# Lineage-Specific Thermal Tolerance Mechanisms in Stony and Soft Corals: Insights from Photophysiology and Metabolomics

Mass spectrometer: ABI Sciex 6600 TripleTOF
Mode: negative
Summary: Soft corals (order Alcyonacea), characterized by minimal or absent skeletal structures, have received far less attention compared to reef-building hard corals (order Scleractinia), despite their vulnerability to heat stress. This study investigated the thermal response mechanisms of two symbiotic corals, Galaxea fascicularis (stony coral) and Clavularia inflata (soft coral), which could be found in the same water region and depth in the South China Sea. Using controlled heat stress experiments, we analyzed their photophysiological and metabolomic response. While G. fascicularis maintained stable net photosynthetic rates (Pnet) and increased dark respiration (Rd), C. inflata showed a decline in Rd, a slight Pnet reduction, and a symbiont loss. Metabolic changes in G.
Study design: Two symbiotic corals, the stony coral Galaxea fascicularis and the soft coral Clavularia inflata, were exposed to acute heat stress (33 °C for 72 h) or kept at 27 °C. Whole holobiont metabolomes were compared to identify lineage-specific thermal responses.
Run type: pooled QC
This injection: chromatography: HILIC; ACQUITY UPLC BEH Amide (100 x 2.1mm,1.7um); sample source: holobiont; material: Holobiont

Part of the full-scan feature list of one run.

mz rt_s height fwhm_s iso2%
82.030 614 4.1e6 32 -
105.046 614 3.3e6 34 -
86.000 614 3.2e6 11 -
95.025 614 2.9e6 36 -
106.041 614 1.3e7 3 -
109.041 614 3.0e6 19 -
276.932 614 1.3e6 14 -
339.927 614 7.0e5 7 -
126.970 615 1.5e7 3 -
79.030 615 1.2e7 8 -
93.009 615 1.1e7 3 -
94.981 615 1.0e7 11 -
99.020 615 8.4e6 3 -
112.015 615 3.4e6 9 -
258.921 616 2.1e6 12 -
122.000 616 3.5e6 11 -
76.970 616 3.2e6 4 -
93.009 617 1.1e7 7 -
82.041 617 5.3e6 5 -
81.046 617 9.4e5 61 -
106.041 618 1.3e7 7 -
122.036 618 2.8e6 11 -
110.000 618 2.1e6 15 -
100.999 618 2.0e6 5 -
82.041 622 4.7e6 6 -
109.004 625 6.6e6 4 -
139.938 625 7.2e5 27 -
82.030 626 3.3e6 11 -
120.057 626 2.7e6 96 -
121.004 626 3.6e6 21 -
112.015 626 3.1e6 7 -
304.812 626 1.2e6 25 -
305.820 626 7.2e5 32 -
134.000 627 7.1e6 78 -
122.000 627 6.9e6 11 -
135.945 628 1.1e7 34 -
128.968 628 1.0e7 8 -
90.010 629 9.0e6 56 -
99.020 630 8.2e6 5 -
107.036 630 2.9e6 66 -
106.041 630 1.3e7 5 -
93.009 630 9.3e6 8 -
103.015 630 6.7e6 5 -
96.970 630 7.5e5 58 -
109.004 631 6.6e6 32 -
137.941 631 4.3e6 34 -
377.804 632 1.1e6 26 -
99.020 632 8.0e6 4 -
103.015 633 6.3e6 8 -
75.009 633 1.6e6 3 -
106.041 634 1.2e7 5 -
93.009 634 9.0e6 4 -
82.030 634 3.3e6 3 -
184.000 634 1.0e6 15 -
110.940 634 4.2e6 35 -
112.015 634 3.3e6 5 -
188.398 634 2.7e6 33 -
136.943 636 2.8e6 33 -
93.009 637 9.7e6 9 -
99.020 638 8.8e6 9 -
108.021 642 4.9e6 5 -
106.041 642 1.2e7 8 -
82.030 642 3.8e6 13 -
82.041 644 4.6e6 11 -
99.020 645 9.0e6 3 -
103.015 646 6.7e6 2 -
112.015 646 3.8e6 12 -
110.000 646 3.0e6 41 -
121.004 648 2.9e6 3 -
122.000 651 5.3e6 4 -
105.046 652 2.7e6 7 -
79.030 652 9.6e6 7 -
94.981 653 7.5e6 44 -
112.015 653 3.6e6 5 -
79.030 654 9.7e6 7 -
99.020 654 8.9e6 13 -
93.009 655 9.9e6 15 -
106.041 656 1.2e7 15 -
82.041 656 4.7e6 3 -
82.030 657 3.7e6 19 -
87.020 658 9.8e6 19 -
95.025 659 2.6e6 17 -
122.000 662 5.3e6 3 -
99.020 662 9.1e6 6 -
112.015 662 3.3e6 4 -
106.041 663 1.1e7 5 -
93.009 663 9.5e6 6 -
103.015 664 8.1e6 6 -
79.030 665 8.8e6 10 -
112.015 665 3.7e6 13 -
121.004 665 3.2e6 17 -
82.041 665 4.5e6 17 -
99.020 666 9.0e6 7 -
106.041 667 1.1e7 5 -
93.009 667 8.7e6 7 -
122.000 669 5.8e6 7 -
85.006 669 1.3e6 3 -
79.030 672 7.4e6 13 -
121.004 672 3.0e6 3 -
90.010 673 7.8e6 4 -
99.020 675 9.1e6 11 -
100.999 675 6.8e6 17 -
82.041 675 3.9e6 25 -
82.030 675 3.5e6 18 -
121.004 675 3.3e6 7 -
122.000 676 6.8e6 7 -
90.010 677 1.4e7 18 -
93.009 677 9.2e6 11 -
114.010 677 1.0e6 5 -
112.015 678 3.5e6 3 -
128.968 679 9.8e6 51 -
107.036 679 2.6e6 43 -
122.000 680 6.8e6 13 -
103.015 680 9.8e6 18 -
112.015 680 3.0e6 5 -
109.004 683 6.2e6 17 -
121.004 683 3.4e6 10 -
106.041 685 1.0e7 7 -
79.030 685 7.0e6 20 -
94.981 685 4.1e6 10 -
112.015 685 3.3e6 5 -
93.009 687 8.5e6 7 -
82.030 687 3.2e6 3 -
134.000 691 5.8e6 3 -
122.000 692 7.2e6 3 -
128.968 693 9.5e6 5 -
121.004 693 3.3e6 3 -
106.041 693 1.0e7 5 -
109.004 693 6.2e6 15 -
94.981 694 4.6e6 16 -
103.015 695 1.0e7 4 -
112.015 695 3.5e6 10 -
93.009 695 8.5e6 9 -
99.020 696 8.7e6 9 -
121.004 696 3.4e6 15 -
106.041 697 1.0e7 19 -
117.929 697 2.8e6 34 -
90.010 697 7.5e6 8 -
82.041 701 3.4e6 3 -
99.020 702 8.3e6 7 -
82.030 702 3.3e6 15 -
90.010 704 8.9e6 5 -
122.000 704 7.5e6 13 -
109.004 705 6.1e6 15 -
94.981 705 4.2e6 5 -
112.015 705 3.4e6 7 -
112.999 705 2.5e6 93 -
90.010 710 1.1e7 6 -
93.009 710 8.5e6 13 -
112.015 710 3.1e6 9 -
99.020 711 8.7e6 8 -
94.981 711 4.1e6 3 -
121.004 711 3.2e6 6 -
117.929 711 3.0e6 9 -
93.009 713 8.4e6 3 -
82.030 714 3.2e6 4 -
79.030 715 5.5e6 12 -
106.041 717 9.7e6 4 -
93.009 717 9.0e6 4 -
90.010 717 8.3e6 6 -
82.030 717 3.3e6 3 -
